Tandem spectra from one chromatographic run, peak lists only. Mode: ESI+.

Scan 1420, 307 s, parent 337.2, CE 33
319.4;440
318.3;353
305.3;312
304.3;122
301.3;298
291.2;116
283.2;137
277.2;999
269.2;105
247.3;101

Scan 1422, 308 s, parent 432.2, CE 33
415.3;999
295.3;21

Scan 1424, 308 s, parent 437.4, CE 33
420.2;24
419.3;76
418.6;90
407.4;115
377.4;45
304.3;145
303.2;999
259.2;38
243.2;29
209.1;41

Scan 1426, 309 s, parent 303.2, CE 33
285.3;999
267.2;176
257.2;120
245.3;98
243.3;84
229.2;54
227.3;146
181.1;47
163.2;96
161.3;71

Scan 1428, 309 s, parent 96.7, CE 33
96.9;315
95.9;999

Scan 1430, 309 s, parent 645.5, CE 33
484.4;218
483.4;999
395.4;28
381.2;32

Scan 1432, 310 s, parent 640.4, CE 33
478.2;45
443.1;999
442.3;163
355.0;78
340.9;117
253.0;81
239.1;30

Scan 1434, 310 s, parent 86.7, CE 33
86.9;999
86.0;207

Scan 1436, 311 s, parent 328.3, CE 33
310.2;48
293.3;370
275.3;999
257.3;157
239.4;170
235.3;105
173.1;169
171.0;71
155.1;167
145.1;30

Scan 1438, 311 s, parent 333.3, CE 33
316.3;205
315.2;999
314.4;309
305.2;198
297.3;199
287.3;180
269.3;276
251.2;104
196.2;92
195.2;819

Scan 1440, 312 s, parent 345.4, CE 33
328.3;187
327.2;999
326.3;168
309.4;111
303.5;31
299.4;30
291.2;40
271.3;37
247.3;268
219.3;113

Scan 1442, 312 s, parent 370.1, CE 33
338.2;91
337.5;48
321.3;54
303.2;999
285.1;77
267.4;25
197.0;429
195.1;60
179.2;26
161.1;80

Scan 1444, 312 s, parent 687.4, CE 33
484.4;195
483.4;999
395.4;35
381.3;58
226.9;21

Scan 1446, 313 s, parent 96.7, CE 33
96.9;258
95.9;999

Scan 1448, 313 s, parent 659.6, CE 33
557.4;28
498.4;203
497.4;999
395.4;58

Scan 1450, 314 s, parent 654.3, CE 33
492.4;50
457.1;999
456.3;137
355.0;196
354.3;21
253.1;111

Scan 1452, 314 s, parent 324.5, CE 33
307.4;167
306.4;999
305.3;302
288.4;209
287.3;175
286.4;82
280.3;81
221.3;101
113.0;82
100.0;276

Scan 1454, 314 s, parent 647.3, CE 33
325.5;23
324.5;999
323.6;308
322.8;103
306.4;29

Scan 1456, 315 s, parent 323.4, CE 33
306.4;999
305.4;441
304.2;87
288.4;192
287.3;213
286.3;99
280.4;91
221.3;93
113.0;87
100.0;268

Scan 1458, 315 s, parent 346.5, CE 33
329.3;741
328.4;942
327.3;999
313.3;270
311.3;428
297.4;285
296.6;419
289.2;475
262.3;386
261.1;504

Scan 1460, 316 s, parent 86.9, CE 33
86.9;999
69.0;2
54.9;1

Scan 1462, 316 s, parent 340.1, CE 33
322.2;999
321.5;148
312.3;113
305.1;158
304.3;96
287.1;954
269.4;197
261.2;569
243.3;310
203.2;157

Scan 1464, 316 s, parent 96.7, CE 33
96.9;250
95.8;999

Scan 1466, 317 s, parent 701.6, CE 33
684.4;24
683.4;103
599.4;33
498.3;194
497.4;999
396.4;29
395.3;86

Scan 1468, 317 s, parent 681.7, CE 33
664.7;40
663.7;112
470.4;264
469.5;999
468.8;130
467.5;274
441.5;21
257.3;46

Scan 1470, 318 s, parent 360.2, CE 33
343.0;999
341.4;37
163.1;193

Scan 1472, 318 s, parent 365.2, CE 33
351.2;29
347.3;104
346.7;30
333.4;49
332.3;45
319.4;83
315.3;37
297.2;40
244.2;99
243.2;999

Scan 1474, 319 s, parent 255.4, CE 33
156.0;131
131.2;59
130.1;999

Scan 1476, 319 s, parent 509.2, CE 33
491.4;23
471.9;109
347.4;62
336.9;31
328.3;34
259.0;71
255.3;999
203.1;94
185.0;24

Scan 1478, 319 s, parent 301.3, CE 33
283.3;64
255.4;40
246.3;108
245.2;999
170.9;89

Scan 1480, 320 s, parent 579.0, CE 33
509.5;32
301.1;999

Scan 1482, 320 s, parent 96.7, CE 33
96.9;999
78.9;9

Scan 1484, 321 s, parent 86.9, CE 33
86.8;999
69.9;1
68.9;2
57.0;1

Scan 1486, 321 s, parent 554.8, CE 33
535.5;35
312.5;170
311.4;975
299.5;78
298.4;572
288.4;35
284.3;66
283.3;415
271.4;120
270.3;999

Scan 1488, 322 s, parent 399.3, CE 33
300.2;56
299.3;999
199.2;335

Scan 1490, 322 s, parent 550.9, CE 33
299.5;175
298.5;999
296.4;41

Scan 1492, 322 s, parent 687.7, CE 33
669.8;44
668.9;28
655.6;33
431.3;31
341.5;22
320.4;113
319.3;999
317.3;29
302.4;59
301.4;287

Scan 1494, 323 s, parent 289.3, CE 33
271.2;999
245.4;56
231.1;167
229.1;30
215.3;54
205.3;30
201.2;37
161.2;37
135.0;42
133.0;29

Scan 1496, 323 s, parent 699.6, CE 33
538.5;275
537.5;999
421.3;32
365.2;54
347.3;21

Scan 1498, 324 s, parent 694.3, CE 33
677.1;125
663.5;890
659.5;551
515.2;124
514.5;326
499.6;165
497.4;999
491.4;132
483.4;185
353.3;778

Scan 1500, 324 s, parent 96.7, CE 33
97.0;384
95.9;999

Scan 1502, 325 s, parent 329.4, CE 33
312.4;210
311.3;999

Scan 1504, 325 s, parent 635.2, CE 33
618.7;37
617.7;86
616.9;46
599.8;26
339.4;23
329.3;999

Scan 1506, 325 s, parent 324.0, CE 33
308.6;132
307.3;243
306.2;999
305.3;722
291.2;371
288.5;179
287.4;281
271.3;188
221.1;155
99.8;270

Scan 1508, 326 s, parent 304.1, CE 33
287.0;999
286.4;359
285.6;41
271.3;30
199.1;280
111.1;31

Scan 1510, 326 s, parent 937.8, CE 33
776.7;41
775.8;107
682.5;288
681.6;999
660.7;173
659.6;656
519.5;77
497.4;44
405.2;32

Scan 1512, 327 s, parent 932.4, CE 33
913.7;350
899.7;172
898.8;305
674.4;172
631.8;279
591.5;999
573.7;453
335.5;215
313.4;188
287.2;355

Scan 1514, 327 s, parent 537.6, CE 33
519.7;307
518.9;336
502.8;100
429.5;96
376.5;96
375.4;592
281.1;193
259.2;636
203.0;999
185.1;194

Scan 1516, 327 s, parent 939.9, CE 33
776.7;90
775.8;75
683.5;211
682.6;851
681.5;999
661.6;102
660.6;423
659.6;548
520.5;37
519.6;49

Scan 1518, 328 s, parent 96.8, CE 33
96.9;172
95.9;999

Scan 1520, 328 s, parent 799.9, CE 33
522.6;228
521.5;995
520.7;320
519.5;999

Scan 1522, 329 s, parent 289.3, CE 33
271.4;999
245.2;90
233.2;45
231.2;203
215.3;92
205.2;40
201.2;46
161.1;43
135.2;50
133.2;52

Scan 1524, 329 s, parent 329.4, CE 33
312.4;219
311.3;999
282.3;145
255.1;87
188.0;28
187.1;37
160.4;25
149.1;24

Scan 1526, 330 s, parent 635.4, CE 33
329.3;999

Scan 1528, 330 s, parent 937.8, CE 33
776.9;40
775.8;89
682.6;304
681.6;999
660.5;123
659.6;462
519.5;68
497.5;29
405.3;21

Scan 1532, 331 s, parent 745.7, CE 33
583.5;36
520.5;257
519.6;999
468.5;162
467.4;914
249.3;58

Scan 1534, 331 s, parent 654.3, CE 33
637.5;999

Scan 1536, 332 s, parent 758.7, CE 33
739.6;324
708.9;297
561.6;333
519.4;651
502.8;520
482.9;380
478.7;914
429.2;377
281.0;999
265.0;285

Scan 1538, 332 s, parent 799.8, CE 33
522.6;185
521.5;795
520.6;283
519.5;999

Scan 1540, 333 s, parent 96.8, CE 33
97.0;217
95.9;999

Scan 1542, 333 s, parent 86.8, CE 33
86.9;999

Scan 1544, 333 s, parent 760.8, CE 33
520.5;321
519.4;999
504.4;295
503.6;159
502.6;200
496.5;163
481.3;497
283.2;140
282.2;157
281.2;411

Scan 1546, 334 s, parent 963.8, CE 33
802.9;45
801.8;95
686.5;226
685.6;851
682.6;284
681.5;999
523.6;65
519.5;73
405.2;32
347.4;23

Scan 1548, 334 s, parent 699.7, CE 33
681.8;148
681.1;215
668.8;109
667.7;345
666.8;196
519.3;155
501.4;362
429.4;999
375.1;133
357.4;646

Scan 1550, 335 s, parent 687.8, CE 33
656.7;44
655.8;31
654.6;61
489.6;26
320.4;179
319.3;999
302.3;42
301.3;305

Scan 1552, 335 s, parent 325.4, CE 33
308.3;200
307.3;999
306.5;771
293.2;200
288.4;177
287.4;388
279.2;323
267.2;160
193.3;165
100.0;232

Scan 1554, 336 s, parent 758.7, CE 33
504.1;164
503.0;354
429.1;317
415.2;131
355.2;116
341.1;211
298.8;353
282.0;195
281.0;999
267.1;119

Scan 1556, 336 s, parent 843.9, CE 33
758.7;378
757.7;881
720.6;290
719.6;877
566.5;205
565.5;999
520.5;224
519.6;977
441.4;112
347.2;180

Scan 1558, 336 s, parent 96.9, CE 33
97.0;177
95.9;999

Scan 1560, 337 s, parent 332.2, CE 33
316.5;107
315.4;868
314.7;718
313.4;999
300.2;82
299.3;181
283.5;111
269.1;325
263.3;102
241.3;69

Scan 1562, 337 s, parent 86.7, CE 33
86.9;999
86.1;54

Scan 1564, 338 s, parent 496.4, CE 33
479.5;41
478.5;999
184.0;290

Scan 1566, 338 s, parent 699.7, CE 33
682.7;21
681.4;355
663.7;34
429.4;999
411.4;24
393.5;25
385.3;28
375.2;55
357.3;441
269.2;40

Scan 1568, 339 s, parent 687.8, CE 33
431.3;34
320.4;131
319.4;999
302.3;52
301.3;375

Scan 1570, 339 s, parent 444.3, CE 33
427.3;747
426.5;321
411.3;300
377.2;648
374.9;491
359.3;293
319.3;285
317.3;519
307.0;389
261.3;999

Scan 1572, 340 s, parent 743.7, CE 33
520.6;245
519.5;999
466.4;136
465.4;690

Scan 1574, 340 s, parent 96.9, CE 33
96.9;199
95.9;999

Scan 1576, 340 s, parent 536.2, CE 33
519.0;999
503.1;680
415.1;45
341.1;22
298.9;323
298.2;24
297.0;26
281.1;857
221.2;21

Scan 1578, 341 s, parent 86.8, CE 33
86.9;999
86.1;65

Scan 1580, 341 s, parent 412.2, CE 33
395.0;21
339.0;999
283.0;81

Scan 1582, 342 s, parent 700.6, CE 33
683.5;757
682.6;164
681.3;299
669.6;239
491.4;204
430.4;191
429.4;999
375.2;103
358.3;89
357.4;483

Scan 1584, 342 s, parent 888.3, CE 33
869.5;204
851.9;289
631.5;130
609.5;132
608.5;299
607.7;170
606.8;121
605.7;216
548.5;130
283.2;999

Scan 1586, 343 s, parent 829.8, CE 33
810.7;33
732.8;26
731.6;52
691.7;36
552.5;174
551.5;636
535.4;49
520.5;232
519.5;999
333.3;83

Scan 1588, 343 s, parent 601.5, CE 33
584.7;53
583.5;999
565.7;73
520.5;70
509.6;220
491.5;286
393.5;78
301.3;46
300.5;44
221.1;213

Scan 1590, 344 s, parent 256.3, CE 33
200.3;170
186.2;228
172.1;183
158.0;131
144.2;175
130.0;283
116.0;446
102.0;862
97.1;112
87.9;999

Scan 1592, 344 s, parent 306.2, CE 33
289.2;999
287.9;89
271.4;374
261.2;35
233.1;206
231.2;53
215.2;157
205.2;76
179.2;54
123.1;33

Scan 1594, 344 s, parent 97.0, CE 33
97.0;297
95.9;999

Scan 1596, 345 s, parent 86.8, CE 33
87.0;999
86.2;67

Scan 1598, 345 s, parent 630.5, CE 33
613.6;999
595.8;193
539.6;28
521.6;39
503.6;31
489.5;20
337.5;55
335.4;198
333.4;55

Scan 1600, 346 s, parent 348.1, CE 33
331.2;999

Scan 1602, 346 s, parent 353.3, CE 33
335.5;272
307.5;334
300.1;358
262.1;334
261.3;644
216.6;999
148.7;273

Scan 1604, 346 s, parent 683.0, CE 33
665.8;943
664.9;816
651.5;999
519.5;919
427.5;754
425.5;801
413.2;718
371.4;440
369.3;950
347.2;441

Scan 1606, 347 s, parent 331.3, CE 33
313.3;999

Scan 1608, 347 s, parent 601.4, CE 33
583.5;999
565.6;107
520.5;82
509.6;217
509.0;82
491.6;296
393.5;97
367.1;58
301.4;72
221.3;256

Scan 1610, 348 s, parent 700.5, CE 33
683.6;823
682.8;250
681.5;220
455.6;40
443.6;61
430.5;174
429.3;999
375.1;63
358.4;63
357.4;405

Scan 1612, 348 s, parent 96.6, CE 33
96.8;171
95.9;999

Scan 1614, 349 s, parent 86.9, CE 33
86.8;999
57.0;1
54.9;1

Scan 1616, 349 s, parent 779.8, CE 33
720.7;100
719.6;240
596.8;24
595.7;43
524.5;129
523.5;571
522.4;65
521.4;137
498.6;199
497.5;999

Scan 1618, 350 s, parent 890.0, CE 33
871.5;21
870.7;22
855.0;120
853.8;999
821.8;30
609.6;22
597.8;65
283.2;81

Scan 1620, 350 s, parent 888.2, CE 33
869.7;277
852.9;173
851.9;201
609.5;254
608.4;566
607.4;266
605.7;225
575.5;249
548.5;290
283.1;999

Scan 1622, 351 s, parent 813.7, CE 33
703.6;52
536.6;138
535.5;572
520.5;225
519.5;999
425.5;22

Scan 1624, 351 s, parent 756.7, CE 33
738.6;999
737.6;959
723.5;577
721.7;512
720.8;698
711.8;414
500.6;542
496.5;731
456.4;556
455.2;849

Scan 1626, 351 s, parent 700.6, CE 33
683.4;999
682.6;101
681.4;162
430.5;95
429.4;476
411.5;26
375.3;49
358.3;39
357.3;231
269.1;24

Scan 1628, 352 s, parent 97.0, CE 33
96.9;243
95.9;999

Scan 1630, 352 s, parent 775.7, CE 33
612.6;61
611.7;53
523.5;36
522.4;115
521.5;440
496.5;195
495.5;999
493.5;83
339.3;46
313.4;43

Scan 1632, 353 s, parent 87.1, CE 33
86.9;999
86.1;60

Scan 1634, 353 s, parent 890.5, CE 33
871.6;45
870.7;54
854.9;614
853.8;999
821.8;50
606.7;26
598.8;32
597.7;75
591.7;29
283.1;105

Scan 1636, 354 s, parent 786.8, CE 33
536.5;100
535.6;315
521.6;37
520.5;26
519.6;103
508.4;37
507.3;198
493.5;47
492.5;242
491.5;999

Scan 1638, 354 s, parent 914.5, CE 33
896.7;527
895.7;999
879.9;470
878.8;758
877.9;953
657.6;554
656.6;370
616.7;280
615.6;449
283.1;397

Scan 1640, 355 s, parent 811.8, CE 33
751.7;47
750.8;28
534.5;182
533.5;747
520.5;214
519.5;999
315.3;46

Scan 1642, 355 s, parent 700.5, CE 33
683.6;999
682.7;130
681.4;78
513.5;26
430.4;29
429.3;220
357.4;88

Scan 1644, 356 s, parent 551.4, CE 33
533.7;999
495.4;318
429.5;394
411.3;284
345.4;330
283.3;157
265.3;165
209.1;185
197.2;161
175.2;196

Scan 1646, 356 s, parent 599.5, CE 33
581.7;542
567.5;999
549.5;828
531.6;165
509.3;204
429.3;364
427.5;200
411.5;226
223.1;229
209.2;196

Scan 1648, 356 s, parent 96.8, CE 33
97.0;179
95.9;999

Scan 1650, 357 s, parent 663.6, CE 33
608.5;47
607.5;999
552.5;28
551.5;578
495.4;104
295.3;21

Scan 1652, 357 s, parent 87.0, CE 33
86.9;999
86.0;48

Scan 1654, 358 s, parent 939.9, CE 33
778.8;50
777.8;106
684.6;226
683.6;845
660.6;254
659.6;999
521.5;52
497.6;58
405.3;30
347.3;22

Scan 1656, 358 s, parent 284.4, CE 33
228.2;278
214.2;384
200.3;294
186.1;252
172.2;259
144.1;213
130.0;264
116.1;453
101.9;999
87.9;715

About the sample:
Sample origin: Nicotiana tabacum
Method: LC-MS positive ion mode, Thermo LTQ
Material: leaf
Strain: White Burley
Dataset: M-CMV infected Nicotiana tabacum
